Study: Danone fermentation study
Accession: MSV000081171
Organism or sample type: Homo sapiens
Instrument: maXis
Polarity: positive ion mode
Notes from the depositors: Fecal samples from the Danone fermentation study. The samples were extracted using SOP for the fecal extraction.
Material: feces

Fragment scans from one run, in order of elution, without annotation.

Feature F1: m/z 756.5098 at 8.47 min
[756.5122,100];
[754.5209,6];
[754.0375,28];
[753.5475,10];
[753.4910,7];
[746.5395,8];
[737.5074,9];
[680.4597,6];
[679.4538,6];
[621.4185,8];
[563.3837,6];
[561.3538,8];
[505.3355,8];
[447.2946,9];
[389.2526,8];
[186.1219,11];
[175.1325,9];
[117.0891,10]

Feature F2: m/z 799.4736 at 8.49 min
[799.4752,4];
[797.5848,8];
[796.5660,6];
[795.5332,4];
[538.5169,7];
[487.3654,7];
[486.3630,36];
[485.3612,100];
[485.3100,8];
[338.1070,11];
[337.1058,32];
[326.3064,5];
[233.1755,4];
[184.0725,4];
[175.1346,8];
[117.0889,7];
[115.0687,3];
[99.0824,3]

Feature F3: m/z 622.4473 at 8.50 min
[622.4475,100];
[620.5331,4];
[620.4933,4];
[620.4437,7];
[620.3953,4];
[620.3409,2];
[619.5306,4];
[619.4636,7];
[619.3607,9];
[603.4726,2];
[603.4236,2];
[522.3802,3];
[481.3666,3];
[337.1047,3];
[334.1607,3];
[308.1471,3];
[205.0769,2];
[109.1018,2]

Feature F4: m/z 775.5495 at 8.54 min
[679.4641,25];
[563.3788,33];
[505.3325,29];
[447.3021,26];
[331.7338,27];
[331.2228,27];
[302.7055,26];
[302.2107,29];
[273.1840,53];
[255.1560,24];
[244.1646,64];
[233.1749,48];
[215.1459,43];
[186.1244,51];
[175.1328,77];
[117.0907,100];
[101.0956,26];
[81.0311,57]

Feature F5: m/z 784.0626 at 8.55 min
[784.0646,100];
[782.0984,13];
[781.5820,32];
[780.4630,22];
[750.5865,13];
[737.4931,12];
[679.4620,12];
[621.4142,17];
[505.3373,21];
[447.2884,18];
[389.2538,16];
[371.2436,15];
[331.2277,12];
[273.1848,22];
[260.2359,16];
[233.1747,17];
[117.0909,28];
[87.0457,14]

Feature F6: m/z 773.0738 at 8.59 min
[679.4643,36];
[621.4216,31];
[563.3803,30];
[505.3389,46];
[447.2956,66];
[389.2512,33];
[302.2071,42];
[291.2210,24];
[273.1884,53];
[244.1664,59];
[233.1752,66];
[215.1458,92];
[186.1239,94];
[175.1328,70];
[117.0902,100];
[101.0945,36];
[99.0798,43];
[81.0303,50]

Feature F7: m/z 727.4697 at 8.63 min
[727.4723,100];
[725.4977,28];
[724.9933,24];
[724.8862,5];
[724.4884,6];
[704.4634,5];
[337.1022,6];
[233.1731,5];
[195.1454,6];
[175.1339,13];
[166.1298,6];
[137.1046,8];
[117.0918,10];
[115.0746,5];
[108.0874,7];
[99.0793,5];
[87.0442,17];
[81.0311,7]

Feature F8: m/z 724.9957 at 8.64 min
[724.9933,100];
[723.4907,32];
[721.5338,37];
[721.4581,15];
[291.2122,20];
[262.1945,18];
[258.1649,16];
[233.1676,23];
[203.1321,21];
[186.1338,25];
[175.1299,22];
[157.1231,28];
[117.0897,47];
[115.0796,16];
[108.0860,17];
[101.0956,16];
[99.0807,18];
[87.0449,54]

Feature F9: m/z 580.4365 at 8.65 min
[580.4366,100];
[578.6606,2];
[578.3898,3];
[577.4911,2];
[577.4407,3];
[577.4009,3];
[560.4702,2];
[559.4783,4];
[431.9092,2];
[365.2613,2];
[234.1079,2];
[214.0851,2];
[175.1467,2];
[125.1339,2];
[119.0833,2];
[109.1019,2];
[95.0879,3];
[89.0602,2]

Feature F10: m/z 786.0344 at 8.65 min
[786.0355,100];
[784.0625,58];
[783.5625,14];
[783.0522,11];
[737.5028,7];
[680.4697,7];
[679.4501,7];
[621.4053,7];
[563.3768,8];
[505.3298,9];
[365.1331,7];
[337.1084,9];
[302.2103,8];
[215.1451,9];
[175.1310,10];
[117.0902,18];
[101.0958,7];
[99.0799,7]

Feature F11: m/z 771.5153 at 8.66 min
[771.5153,100];
[769.5374,17];
[769.0305,24];
[621.4142,22];
[563.3721,14];
[505.3347,10];
[301.1996,10];
[273.1859,12];
[255.1589,10];
[244.1637,11];
[233.1761,9];
[186.1230,11];
[175.1349,16];
[117.0903,23];
[115.0762,14];
[101.0954,11];
[87.0454,14];
[81.0316,9]

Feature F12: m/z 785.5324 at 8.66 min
[785.5337,100];
[783.5657,15];
[783.5010,7];
[783.0433,11];
[781.5908,7];
[776.0591,7];
[775.5498,10];
[737.5093,7];
[621.4232,16];
[563.3730,15];
[505.3334,8];
[447.2955,6];
[387.2358,7];
[365.1344,9];
[337.1020,6];
[186.1229,7];
[175.1293,15];
[87.0454,10]

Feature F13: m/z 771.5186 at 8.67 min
[771.5178,100];
[769.5397,27];
[769.0401,24];
[748.5123,6];
[563.3793,6];
[447.2936,6];
[273.1830,7];
[233.1776,9];
[229.1376,6];
[215.1439,10];
[214.1382,8];
[175.1333,6];
[157.1046,7];
[117.0902,10];
[115.0750,7];
[101.0970,8];
[99.0784,6];
[87.0423,10]

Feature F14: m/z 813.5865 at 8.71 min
[813.5870,100];
[811.1091,18];
[809.4730,22];
[805.0641,16];
[795.5398,16];
[737.5005,16];
[679.4587,23];
[621.4238,21];
[505.3304,21];
[447.2950,16];
[389.2436,14];
[337.0997,14];
[273.1867,14];
[233.1739,29];
[186.1225,14];
[175.1348,22];
[117.0912,42];
[99.0795,16]

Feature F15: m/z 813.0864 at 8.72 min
[813.0880,100];
[811.1035,14];
[810.6102,23];
[795.5361,23];
[679.4677,35];
[621.4243,21];
[564.3754,14];
[563.3759,18];
[505.3398,26];
[389.2496,32];
[355.0211,15];
[244.1671,21];
[233.1755,16];
[175.1314,35];
[117.0898,47];
[101.0951,15];
[99.0801,18];
[87.0424,14]

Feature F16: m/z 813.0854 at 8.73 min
[813.0849,100];
[811.1117,22];
[805.0789,14];
[737.5093,18];
[679.4641,19];
[621.4256,20];
[563.3752,19];
[505.3370,27];
[447.2902,26];
[389.2527,27];
[302.2058,24];
[273.1875,16];
[244.1670,21];
[233.1763,23];
[175.1324,29];
[117.0901,26];
[115.0760,14];
[99.0816,13]

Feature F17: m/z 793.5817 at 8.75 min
[791.5654,16];
[791.5300,13];
[789.5708,16];
[349.2592,13];
[291.2198,36];
[262.1940,35];
[233.1742,95];
[204.1507,14];
[195.1494,18];
[175.1330,100];
[166.1294,29];
[157.1207,19];
[137.1084,24];
[117.0904,86];
[108.0850,25];
[101.0955,22];
[99.0812,24];
[87.0445,19]

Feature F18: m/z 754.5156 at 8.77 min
[754.5172,100];
[752.5455,26];
[752.0364,26];
[751.9398,10];
[751.5621,29];
[751.5069,30];
[750.5754,10];
[733.9999,27];
[733.4948,24];
[337.1036,48];
[229.1479,16];
[203.1303,21];
[200.1216,22];
[175.1312,10];
[145.0892,9];
[117.0893,12];
[99.0816,10];
[87.0427,90]

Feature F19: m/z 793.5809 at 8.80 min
[791.5679,20];
[773.5518,14];
[349.2580,23];
[291.2186,44];
[262.1967,44];
[233.1759,93];
[204.1510,44];
[195.1499,18];
[175.1338,100];
[166.1268,21];
[157.1209,35];
[137.1037,14];
[117.0909,84];
[115.0745,52];
[108.0861,43];
[101.0967,21];
[99.0812,54];
[87.0448,22]

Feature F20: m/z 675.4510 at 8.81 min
[675.4519,71];
[673.4717,36];
[672.9745,9];
[672.4992,8];
[373.2866,4];
[366.1469,10];
[365.1365,100];
[357.2788,14];
[355.2593,4];
[339.2689,6];
[338.1096,5];
[337.1029,33];
[284.2665,5];
[280.2360,6];
[279.2342,5];
[206.1424,15];
[101.0693,5];
[99.0794,13]

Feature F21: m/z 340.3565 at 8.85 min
[340.3572,100];
[338.3395,9];
[338.2354,2];
[338.1085,36];
[321.3184,2];
[303.9406,2];
[301.0582,2];
[295.1872,2];
[219.0757,2];
[163.0762,9];
[149.1308,2];
[144.0779,2];
[135.1175,3];
[102.0938,2];
[88.0753,3];
[86.0576,2];
[84.0884,2];
[83.0870,2]

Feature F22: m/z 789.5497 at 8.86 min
[787.5428,24];
[787.0354,29];
[786.5275,79];
[786.0185,100];
[785.6130,6];
[785.5124,56];
[763.0185,8];
[445.2355,9];
[337.1067,6];
[287.1854,7];
[261.1651,6];
[233.1755,5];
[200.1195,7];
[175.1328,7];
[115.0748,9];
[108.0851,6];
[99.0801,8];
[87.0447,22]

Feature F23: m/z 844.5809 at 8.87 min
[844.5809,100];
[842.6108,18];
[842.0950,14];
[841.5652,7];
[841.2358,4];
[840.9299,3];
[834.5906,2];
[807.9988,2];
[679.4617,3];
[505.3845,3];
[505.3454,3];
[365.1361,3];
[331.2345,3];
[233.1769,2];
[186.1231,3];
[175.1338,3];
[117.0901,4];
[87.0407,2]

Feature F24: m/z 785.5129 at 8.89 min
[785.5140,100];
[783.5416,31];
[783.0404,39];
[781.5744,2];
[763.0173,4];
[762.5074,5];
[733.4858,3];
[533.3270,3];
[475.2896,3];
[316.2093,3];
[287.1815,2];
[229.1412,2];
[203.1279,7];
[200.1253,3];
[117.0886,4];
[99.0794,3];
[87.0439,20];
[81.0303,3]

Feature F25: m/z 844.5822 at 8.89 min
[844.5826,100];
[842.6075,21];
[842.5261,2];
[842.2474,2];
[842.1000,11];
[841.5931,4];
[840.8968,2];
[795.5402,2];
[737.4946,2];
[680.4561,2];
[679.4557,2];
[621.4443,2];
[621.4101,2];
[563.3795,2];
[313.1959,2];
[215.1456,2];
[117.0918,6];
[81.0314,2]

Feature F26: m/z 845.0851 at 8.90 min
[845.0848,100];
[843.5818,9];
[843.1096,9];
[842.6063,18];
[842.1083,15];
[841.9119,2];
[841.6007,3];
[737.4990,2];
[679.4654,2];
[621.4200,3];
[563.3819,2];
[505.3317,3];
[447.3035,2];
[389.2535,2];
[233.1712,3];
[215.1455,2];
[175.1332,4];
[117.0884,3]

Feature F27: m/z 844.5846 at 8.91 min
[844.5847,100];
[842.6118,16];
[842.1049,17];
[841.8963,2];
[841.5975,2];
[841.0950,2];
[834.0904,1];
[737.4997,2];
[679.4667,2];
[622.4262,2];
[621.4203,2];
[563.3790,3];
[505.3386,3];
[447.2909,2];
[389.2526,2];
[233.1757,2];
[175.1335,2];
[117.0913,4]

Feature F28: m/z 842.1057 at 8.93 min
[842.1064,100];
[840.1265,14];
[839.6430,12];
[839.5590,7];
[833.6017,7];
[795.5504,9];
[737.5041,12];
[679.4637,15];
[621.4164,20];
[563.3765,23];
[505.3423,18];
[447.2934,20];
[389.2526,18];
[244.1669,10];
[175.1334,17];
[117.0903,19];
[115.0778,10];
[81.0305,9]

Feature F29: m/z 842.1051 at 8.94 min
[842.1051,100];
[840.1348,11];
[839.6249,17];
[839.5842,17];
[795.5471,10];
[737.5054,19];
[679.4660,16];
[621.4175,27];
[564.3849,10];
[563.3809,22];
[505.3316,19];
[447.2926,16];
[389.2495,15];
[313.1998,10];
[233.1747,11];
[175.1327,13];
[117.0912,23];
[87.0447,10]

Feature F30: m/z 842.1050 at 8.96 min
[842.1064,100];
[840.1245,14];
[839.6178,18];
[795.5426,13];
[737.5015,20];
[680.4611,19];
[679.4622,27];
[621.4236,27];
[563.3802,26];
[505.3383,26];
[447.2967,29];
[389.2532,21];
[244.1667,14];
[233.1739,15];
[175.1331,25];
[157.1209,18];
[117.0903,23];
[99.0812,15]

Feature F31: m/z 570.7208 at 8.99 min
[570.7202,100];
[568.5692,6];
[568.4381,4];
[567.5727,14];
[567.4475,4];
[563.3662,3];
[447.2940,3];
[328.3413,7];
[312.3143,4];
[311.3157,14];
[310.3260,4];
[284.2863,9];
[283.2805,7];
[282.2838,6];
[247.8283,4];
[215.1422,4];
[157.1042,3];
[117.0891,4]

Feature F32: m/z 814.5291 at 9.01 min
[814.5391,100];
[812.5636,49];
[812.0644,24];
[810.5988,7];
[792.0413,9];
[791.5320,10];
[467.3071,6];
[337.1011,7];
[273.1864,9];
[233.1763,6];
[203.1289,6];
[200.1211,8];
[175.1313,11];
[117.0918,18];
[101.0956,7];
[99.0795,9];
[87.0440,19];
[81.0311,7]

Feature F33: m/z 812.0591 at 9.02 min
[812.0630,100];
[810.0718,15];
[809.5881,36];
[792.0313,18];
[791.5356,30];
[496.3249,11];
[487.3224,11];
[467.3148,11];
[365.1264,11];
[233.1762,14];
[175.1322,25];
[157.1248,12];
[117.0908,42];
[108.0845,15];
[101.0967,12];
[99.0799,27];
[87.0453,49];
[81.0296,11]

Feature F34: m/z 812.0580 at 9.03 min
[812.0613,100];
[810.0784,15];
[809.5880,27];
[808.5500,10];
[792.0403,14];
[791.5388,24];
[765.4985,9];
[737.5079,9];
[679.4661,8];
[505.3359,10];
[203.1255,11];
[175.1314,13];
[157.1204,12];
[145.0840,8];
[117.0917,11];
[108.0858,15];
[101.0930,9];
[87.0436,47]

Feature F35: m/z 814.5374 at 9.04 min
[814.5374,100];
[812.9960,3];
[812.5612,29];
[812.0607,28];
[795.5457,3];
[792.5335,3];
[792.0336,5];
[791.5276,5];
[475.2869,3];
[389.2547,2];
[233.1760,3];
[203.1286,4];
[200.1230,4];
[175.1317,3];
[157.1235,3];
[117.0905,4];
[115.0760,4];
[87.0442,15]

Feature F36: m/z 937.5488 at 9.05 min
[937.5524,100];
[935.5380,29];
[934.6713,3];
[934.1720,3];
[933.9789,4];
[933.6854,3];
[933.6243,3];
[881.4812,6];
[879.4801,3];
[822.6014,3];
[807.4150,10];
[780.4213,3];
[779.4117,6];
[752.3422,3];
[751.3460,6];
[695.2967,3];
[337.1171,4];
[251.1255,3]

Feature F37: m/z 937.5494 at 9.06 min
[937.5466,100];
[935.9583,3];
[935.7197,2];
[935.5385,22];
[935.2403,2];
[882.4984,3];
[881.4935,7];
[843.4966,2];
[842.4783,3];
[825.4292,3];
[807.4078,7];
[806.4374,3];
[779.4165,3];
[753.3842,2];
[751.3340,3];
[705.3433,3];
[695.2957,4];
[337.1023,3]

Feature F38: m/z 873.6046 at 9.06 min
[873.6041,100];
[871.6262,20];
[871.5714,18];
[871.1306,13];
[870.1024,3];
[679.4631,4];
[621.4252,4];
[594.2868,7];
[593.2751,19];
[592.2675,6];
[563.3887,5];
[534.2578,4];
[533.2549,9];
[505.2221,3];
[389.2561,3];
[117.0923,8];
[115.0754,3];
[87.0426,3]

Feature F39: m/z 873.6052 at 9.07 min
[873.6040,100];
[871.6265,20];
[871.5759,18];
[871.1336,24];
[870.6226,3];
[853.5943,3];
[679.4565,4];
[621.4269,3];
[595.2885,2];
[594.2812,3];
[593.2767,10];
[592.2639,4];
[563.3797,3];
[533.2538,8];
[505.3395,4];
[389.2502,2];
[117.0871,3];
[115.0748,3]

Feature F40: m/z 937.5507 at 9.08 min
[937.5516,100];
[935.6726,3];
[935.5296,12];
[934.7091,2];
[882.4926,4];
[881.5378,2];
[881.4854,4];
[808.4084,4];
[807.4139,10];
[765.5550,2];
[751.3635,4];
[622.2127,2];
[395.0277,2];
[335.2205,2];
[308.2679,2];
[257.0121,3];
[152.0892,2];
[139.0330,2]

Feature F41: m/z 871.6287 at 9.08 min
[871.6188,100];
[869.5780,15];
[868.6502,26];
[867.6791,11];
[737.5156,14];
[679.4621,20];
[621.4211,11];
[594.2817,10];
[593.2782,57];
[592.2742,12];
[563.3790,16];
[534.2573,14];
[533.2563,31];
[505.3336,18];
[389.2535,11];
[233.1761,16];
[175.1325,16];
[117.0907,27]

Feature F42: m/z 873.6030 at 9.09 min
[873.6028,100];
[871.6202,17];
[871.1235,19];
[795.5486,2];
[737.5015,2];
[680.4682,2];
[679.4545,2];
[621.4165,2];
[594.2769,4];
[593.2758,8];
[563.3768,2];
[533.2573,5];
[505.3355,3];
[447.2964,2];
[329.1866,2];
[175.1320,2];
[117.0917,6];
[99.0798,2]

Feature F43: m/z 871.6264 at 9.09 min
[871.6237,100];
[869.1503,13];
[868.6562,13];
[795.5349,11];
[679.4574,12];
[621.4202,23];
[594.2771,16];
[593.2728,53];
[592.2697,18];
[563.3780,17];
[534.2561,16];
[533.2532,30];
[447.2924,18];
[389.2513,12];
[233.1757,14];
[175.1311,13];
[117.0892,15];
[99.0816,11]

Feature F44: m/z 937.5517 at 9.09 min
[937.5512,100];
[935.9726,3];
[935.6874,4];
[935.5432,16];
[934.6444,6];
[933.6683,3];
[881.4943,13];
[807.4213,10];
[807.3718,3];
[780.4229,5];
[779.4199,3];
[751.3427,5];
[463.1896,3];
[413.0346,4];
[395.0010,3];
[367.0317,4];
[358.1820,3];
[251.1256,4]

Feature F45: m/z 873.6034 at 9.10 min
[873.6035,100];
[871.6236,21];
[871.1295,22];
[870.6220,3];
[795.5441,3];
[737.4986,2];
[679.4583,2];
[621.4164,2];
[594.2793,3];
[593.2751,7];
[563.3802,2];
[534.2585,2];
[533.2584,4];
[447.2994,2];
[273.1869,2];
[244.1686,2];
[175.1321,3];
[117.0903,5]

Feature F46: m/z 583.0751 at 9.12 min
[581.4615,54];
[563.3710,42];
[447.2864,35];
[438.2957,54];
[437.7856,39];
[409.2637,35];
[331.2273,42];
[302.2151,44];
[286.8637,38];
[273.1876,38];
[267.1744,82];
[228.8188,46];
[215.1462,68];
[186.1250,91];
[175.1344,46];
[117.0905,55];
[115.0757,57];
[81.0317,100]

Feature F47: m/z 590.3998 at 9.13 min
[590.4031,100];
[588.5511,34];
[587.5502,76];
[587.4287,3];
[563.3805,3];
[505.3368,6];
[389.2573,5];
[365.1371,4];
[313.1973,4];
[310.3091,8];
[286.8574,3];
[248.1668,4];
[247.8305,4];
[233.1741,4];
[215.1440,6];
[175.1305,4];
[117.0916,6];
[81.0310,5]

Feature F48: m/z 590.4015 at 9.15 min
[590.3998,100];
[588.5507,25];
[588.4011,3];
[587.5491,52];
[587.3218,4];
[505.3335,5];
[496.3211,5];
[447.2862,6];
[445.2775,4];
[389.2594,4];
[310.3112,10];
[305.8647,3];
[247.8340,3];
[244.1651,3];
[228.8190,4];
[186.1219,7];
[117.0905,8];
[81.0279,4]

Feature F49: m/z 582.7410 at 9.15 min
[505.3284,69];
[447.2926,45];
[438.2975,25];
[389.2533,50];
[332.2159,28];
[302.2079,42];
[273.1854,49];
[272.1794,29];
[267.1812,34];
[247.8271,32];
[244.1621,49];
[233.1738,38];
[186.1240,100];
[175.1336,29];
[117.0904,79];
[115.0741,24];
[99.0808,40];
[81.0305,27]

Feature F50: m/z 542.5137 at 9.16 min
[542.5172,100];
[540.4706,17];
[526.5190,6];
[525.5048,16];
[524.5060,44];
[507.4870,5];
[506.4946,14];
[312.2889,5];
[284.2888,6];
[271.2891,6];
[270.2784,36];
[261.1439,4];
[254.2827,7];
[254.2505,6];
[253.2713,4];
[252.2677,18];
[240.2658,6];
[95.0844,5]

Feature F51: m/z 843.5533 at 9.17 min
[843.5552,100];
[841.9127,9];
[841.7186,3];
[841.5789,50];
[841.2780,4];
[841.2373,5];
[841.0764,44];
[840.9106,5];
[840.5984,5];
[839.9165,5];
[839.5937,5];
[821.0512,4];
[820.5534,6];
[365.1292,3];
[258.1622,4];
[200.1199,4];
[117.0910,7];
[87.0431,22]

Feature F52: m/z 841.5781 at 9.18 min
[841.5760,100];
[839.6065,18];
[839.1024,23];
[838.6012,27];
[837.5720,11];
[823.5513,11];
[821.0641,16];
[820.5494,20];
[797.5671,7];
[675.4855,7];
[525.3557,14];
[341.1942,9];
[255.1577,8];
[200.1245,10];
[175.1319,24];
[117.0921,14];
[101.0956,12];
[87.0439,78]

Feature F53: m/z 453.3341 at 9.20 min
[453.3316,100];
[451.2992,3];
[451.2151,4];
[367.3280,4];
[353.3415,3];
[304.8240,4];
[283.2861,3];
[207.1240,3];
[205.0506,2];
[189.0437,3];
[188.0422,6];
[188.0213,3];
[187.0365,78];
[186.1465,3];
[183.1500,3];
[172.0465,3];
[155.0139,4];
[115.0745,3]

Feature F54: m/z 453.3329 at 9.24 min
[453.3360,100];
[451.3684,4];
[450.9885,3];
[450.4164,4];
[413.2804,3];
[408.1994,3];
[330.1364,3];
[298.3110,3];
[255.2100,3];
[240.2272,3];
[205.0472,11];
[188.0435,8];
[187.0377,80];
[187.0088,3];
[134.0911,5];
[122.1051,4];
[109.0997,3];
[81.0334,5]

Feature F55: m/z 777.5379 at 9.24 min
[777.5381,100];
[775.5621,36];
[775.5109,13];
[775.0726,27];
[774.6066,8];
[774.5641,9];
[773.5613,10];
[489.3018,8];
[337.1161,9];
[309.1697,7];
[264.1802,9];
[258.1676,12];
[233.1721,14];
[215.1519,7];
[176.1424,7];
[157.1230,13];
[99.0811,7];
[87.0441,12]

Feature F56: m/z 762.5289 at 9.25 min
[760.8712,58];
[760.5240,100];
[760.0291,93];
[737.5016,51];
[505.3333,64];
[496.3384,55];
[467.3099,51];
[389.2475,62];
[337.1068,58];
[206.1397,60];
[175.1314,82];
[157.1228,82];
[117.0923,88];
[101.0944,62];
[101.0710,80];
[99.0816,75];
[87.0439,63];
[81.0314,46]

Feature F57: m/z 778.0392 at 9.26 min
[778.0423,100];
[776.0606,24];
[775.8654,6];
[775.5627,20];
[775.0865,17];
[774.6241,6];
[767.4426,5];
[445.2791,6];
[311.3138,5];
[233.1755,9];
[225.1074,6];
[203.1267,9];
[195.8250,5];
[175.1339,6];
[121.1013,9];
[117.0905,9];
[101.0746,7];
[87.0469,12]

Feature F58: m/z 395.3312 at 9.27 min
[395.3303,100];
[393.1832,3];
[392.4042,4];
[337.1037,4];
[292.2560,4];
[281.2195,4];
[213.1674,7];
[159.1147,3];
[157.0982,5];
[147.1156,6];
[145.1019,7];
[135.1145,4];
[133.1023,7];
[131.0828,4];
[123.1149,6];
[109.0995,5];
[107.0848,5];
[81.0693,5]

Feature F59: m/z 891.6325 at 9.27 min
[889.6483,38];
[737.5054,27];
[679.4568,29];
[621.4157,27];
[563.3778,31];
[505.3344,30];
[447.3034,34];
[273.1906,48];
[244.1644,29];
[233.1743,53];
[215.1440,56];
[186.1235,40];
[175.1327,76];
[157.1189,37];
[117.0917,100];
[115.0751,67];
[101.0976,37];
[99.0795,31]

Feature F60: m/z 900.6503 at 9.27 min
[900.6490,100];
[899.1393,34];
[898.6273,26];
[898.1822,24];
[897.6807,50];
[795.5432,24];
[737.4899,26];
[734.5323,54];
[680.4697,34];
[679.4742,27];
[621.4130,42];
[563.3738,22];
[505.3390,39];
[313.1975,19];
[291.2147,28];
[175.1354,51];
[117.0900,56];
[99.0788,31]
